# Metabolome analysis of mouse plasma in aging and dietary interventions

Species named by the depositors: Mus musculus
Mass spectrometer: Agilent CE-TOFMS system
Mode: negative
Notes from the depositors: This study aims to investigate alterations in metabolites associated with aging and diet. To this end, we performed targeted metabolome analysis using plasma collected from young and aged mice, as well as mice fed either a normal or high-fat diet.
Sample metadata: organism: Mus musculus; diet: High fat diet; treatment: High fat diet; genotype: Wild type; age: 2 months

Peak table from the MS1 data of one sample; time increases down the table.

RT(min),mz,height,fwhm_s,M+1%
27.43,58.588,3.4e3,5,-
27.43,61.144,2.6e3,9,-
27.45,59.729,1.2e4,6,-
27.45,61.208,2.3e3,5,-
27.47,120.479,3.9e3,6,-
27.47,194.984,2.1e3,10,-
27.47,61.345,2.0e3,9,-
27.48,121.201,2.2e3,3,-
27.49,123.993,1.8e3,11,-
27.50,92.336,3.1e3,4,-
27.50,60.836,2.8e3,4,-
27.50,106.021,1.8e3,23,-
27.50,121.547,1.7e3,4,-
27.51,61.760,1.5e3,4,-
27.55,120.958,2.4e3,4,-
27.55,118.729,1.7e3,7,-
27.57,120.172,7.4e3,6,-
27.57,120.824,2.7e3,5,-
27.57,60.872,2.6e3,5,-
27.57,62.186,1.4e3,7,-
27.58,120.868,2.7e3,11,-
27.59,60.555,3.7e3,5,-
27.59,124.035,1.6e3,3,-
27.60,59.945,7.8e3,5,-
27.60,121.855,1.4e3,6,-
27.61,123.993,1.9e3,16,-
27.62,62.028,2.4e3,9,-
27.62,61.838,1.6e3,6,-
27.65,119.974,6.6e3,5,-
27.65,60.423,4.6e3,9,-
27.66,58.687,4.0e3,6,-
27.67,122.051,2.9e3,4,-
27.68,60.482,4.2e3,5,-
27.68,60.709,3.1e3,5,-
27.68,60.944,2.6e3,7,-
27.68,61.595,1.8e3,7,-
27.69,60.763,2.9e3,6,-
27.69,61.317,2.3e3,4,-
27.69,61.546,1.8e3,5,-
27.72,120.173,7.3e3,7,-
27.72,58.486,2.0e3,6,-
27.72,194.983,2.0e3,11,-
27.72,92.503,2.0e3,5,-
27.74,120.472,3.9e3,8,-
27.74,121.746,1.7e3,7,-
27.75,92.655,1.4e3,5,-
27.76,92.593,1.6e3,6,-
27.76,121.714,1.6e3,3,-
27.77,118.603,1.7e3,4,-
27.78,121.585,1.6e3,7,-
27.79,120.498,3.8e3,7,-
27.81,60.595,3.8e3,8,-
27.82,118.926,1.7e3,5,-
27.82,106.025,1.7e3,9,-
27.84,120.370,4.5e3,5,-
27.84,60.500,4.1e3,5,-
27.84,118.564,1.8e3,6,-
27.84,61.687,1.5e3,6,-
27.85,92.313,3.3e3,8,-
27.85,92.357,3.2e3,6,-
27.85,61.399,1.9e3,6,-
27.85,92.610,1.6e3,5,-
27.86,61.217,2.2e3,8,-
27.87,60.261,5.7e3,3,-
27.87,121.149,2.6e3,3,-
27.88,154.999,1.5e3,7,-
27.89,118.406,1.9e3,7,-
27.89,121.804,1.4e3,8,-
27.91,59.760,1.1e4,9,-
27.91,58.967,4.3e3,4,-
27.91,61.778,1.5e3,6,-
27.96,92.257,4.2e3,3,-
27.97,118.958,1.6e3,5,-
